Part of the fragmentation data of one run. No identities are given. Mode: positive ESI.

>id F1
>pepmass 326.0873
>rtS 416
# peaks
324.143 <30>
313.090 <72>
312.084 <27>
311.080 <51>
300.133 <30>
297.053 <28>
296.053 <100>
295.130 <30>
290.933 <44>
285.919 <34>
285.188 <28>
285.080 <24>
281.964 <27>
280.108 <82>
277.033 <34>
269.122 <35>
268.047 <43>
255.114 <66>
254.105 <22>
251.912 <41>
241.860 <38>
233.906 <28>
194.874 <24>
176.985 <33>
174.048 <41>
158.963 <46>
133.977 <34>

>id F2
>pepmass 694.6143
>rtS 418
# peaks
690.563 <39>
678.619 <27>
677.574 <78>
676.627 <54>
675.600 <100>
665.549 <34>
640.607 <30>
635.130 <43>
626.830 <37>
617.519 <27>
555.292 <29>
523.905 <31>
480.787 <35>
466.961 <29>
450.934 <30>
446.263 <29>
441.315 <30>
433.009 <27>
392.729 <30>
376.712 <28>
361.327 <30>
351.131 <27>
297.030 <30>
289.216 <42>
286.058 <35>
283.838 <36>
272.970 <39>
223.970 <29>
222.972 <42>
216.921 <31>
213.993 <28>
184.007 <27>
178.980 <28>
90.977 <45>
82.945 <33>
80.947 <48>

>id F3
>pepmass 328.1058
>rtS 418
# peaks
328.108 <96>
326.143 <9>
326.093 <100>
314.089 <7>
312.071 <7>
311.075 <18>
305.964 <6>
299.103 <5>
295.140 <6>
289.065 <5>
286.992 <6>
285.081 <8>
284.907 <8>
282.075 <6>
280.109 <9>
271.141 <5>
271.070 <8>
269.126 <11>
268.060 <5>
265.084 <4>
255.119 <6>
248.989 <6>
237.091 <7>
235.081 <5>
222.064 <8>
218.085 <6>
190.902 <7>
184.006 <8>
180.050 <7>
158.971 <5>
150.041 <4>
136.048 <4>
116.977 <5>
90.976 <5>
82.945 <6>

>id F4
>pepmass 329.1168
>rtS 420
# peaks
329.115 <100>
327.188 <13>
327.143 <11>
327.105 <21>
314.103 <9>
313.087 <15>
312.085 <26>
310.973 <15>
298.054 <8>
297.050 <20>
294.122 <17>
292.112 <13>
288.081 <10>
281.901 <16>
279.115 <9>
269.116 <10>
263.840 <16>
249.222 <18>
228.122 <11>
212.085 <18>
191.903 <23>
186.802 <15>
184.006 <12>
145.001 <25>
115.965 <10>
96.921 <18>
90.971 <20>

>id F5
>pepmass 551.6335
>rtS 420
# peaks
551.633 <100>
549.333 <13>
525.393 <12>
511.382 <8>
488.015 <11>
472.962 <11>
468.989 <31>
467.746 <13>
464.974 <8>
458.702 <20>
456.816 <11>
438.165 <11>
437.191 <16>
399.142 <11>
385.047 <13>
382.311 <8>
381.324 <9>
380.174 <9>
364.782 <9>
363.226 <11>
351.877 <11>
348.147 <10>
324.999 <13>
322.965 <11>
298.357 <10>
290.009 <8>
256.822 <18>
249.004 <13>
245.101 <8>
244.847 <14>
205.049 <10>
204.964 <8>
198.862 <11>
190.090 <11>
144.002 <21>
80.948 <13>

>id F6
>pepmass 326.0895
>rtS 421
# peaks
324.296 <17>
314.100 <28>
312.090 <36>
311.167 <16>
311.070 <60>
310.758 <28>
296.049 <100>
295.104 <26>
283.105 <36>
280.107 <79>
268.052 <30>
267.123 <21>
265.081 <25>
246.883 <28>
243.883 <23>
233.882 <29>
222.093 <30>
211.077 <30>
202.018 <51>
187.032 <35>
175.011 <29>
158.965 <27>
155.042 <32>
80.949 <28>

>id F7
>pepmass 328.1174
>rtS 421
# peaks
326.375 <14>
326.095 <100>
315.102 <6>
314.999 <7>
312.702 <6>
312.080 <5>
311.068 <11>
301.087 <9>
299.726 <4>
298.074 <7>
296.131 <9>
296.046 <6>
288.085 <4>
285.095 <6>
285.072 <6>
280.111 <8>
277.025 <4>
271.107 <6>
263.891 <6>
261.897 <21>
252.122 <11>
247.879 <9>
243.851 <9>
242.856 <5>
222.066 <6>
217.883 <8>
197.111 <7>
197.067 <8>
191.912 <6>
181.122 <6>
158.971 <7>
149.079 <8>
123.120 <8>
110.845 <7>
82.947 <11>
80.945 <11>

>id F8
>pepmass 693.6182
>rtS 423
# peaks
693.612 <100>
691.471 <7>
691.434 <4>
677.604 <4>
676.610 <10>
675.602 <8>
675.561 <6>
635.146 <7>
614.994 <5>
534.843 <5>
533.547 <5>
519.261 <6>
517.817 <6>
494.959 <4>
475.880 <7>
464.969 <6>
461.847 <5>
439.307 <11>
433.763 <6>
366.854 <4>
360.968 <4>
360.191 <6>
355.766 <6>
332.821 <5>
313.919 <4>
301.148 <8>
281.850 <5>
268.994 <5>
206.892 <4>
201.028 <5>
197.022 <6>
181.086 <7>
158.965 <5>
123.944 <5>
96.920 <4>
82.946 <5>

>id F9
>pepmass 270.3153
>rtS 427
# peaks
270.318 <100>
254.253 <15>
254.147 <16>
233.074 <5>
213.124 <6>
212.817 <5>
189.992 <6>
147.082 <18>
132.980 <6>

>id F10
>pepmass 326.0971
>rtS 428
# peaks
326.097 <100>
324.319 <5>
314.086 <5>
313.095 <7>
313.053 <6>
312.069 <4>
311.070 <16>
300.896 <7>
296.051 <14>
295.140 <4>
294.074 <6>
291.115 <5>
285.076 <13>
283.009 <7>
271.072 <3>
269.147 <4>
268.045 <4>
261.896 <9>
260.042 <5>
256.888 <5>
255.114 <7>
243.894 <4>
237.116 <6>
237.084 <5>
234.999 <7>
233.896 <14>
217.892 <4>
181.945 <3>
158.971 <7>
150.091 <9>

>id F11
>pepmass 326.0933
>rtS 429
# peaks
326.097 <100>
324.129 <7>
313.071 <4>
311.071 <11>
299.054 <5>
297.058 <3>
296.055 <8>
291.071 <7>
287.003 <6>
286.081 <4>
282.079 <4>
281.901 <5>
269.128 <3>
268.717 <3>
261.889 <5>
255.118 <4>
251.004 <7>
241.141 <6>
237.086 <7>
213.895 <4>
212.024 <4>
202.872 <5>
184.982 <4>
180.048 <4>
155.087 <4>
90.979 <4>

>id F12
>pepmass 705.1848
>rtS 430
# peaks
703.558 <78>
703.365 <78>
703.135 <54>
702.528 <91>
701.550 <54>
660.298 <52>
650.980 <70>
644.000 <67>
624.686 <57>
590.898 <78>
573.487 <100>
568.893 <70>
564.671 <65>
537.945 <59>
536.921 <67>
522.963 <54>
509.442 <63>
442.964 <67>
442.046 <61>
381.088 <59>
373.096 <54>
355.062 <70>
340.875 <63>
337.883 <78>
308.979 <61>
284.820 <59>
260.888 <57>
254.824 <63>
228.889 <80>
216.917 <61>
209.079 <59>
206.907 <57>
192.948 <54>
175.031 <52>
107.964 <54>
80.949 <63>

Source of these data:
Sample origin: Homo sapiens
Acquired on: maXis
Run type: standard
Study: DrugMetabolism
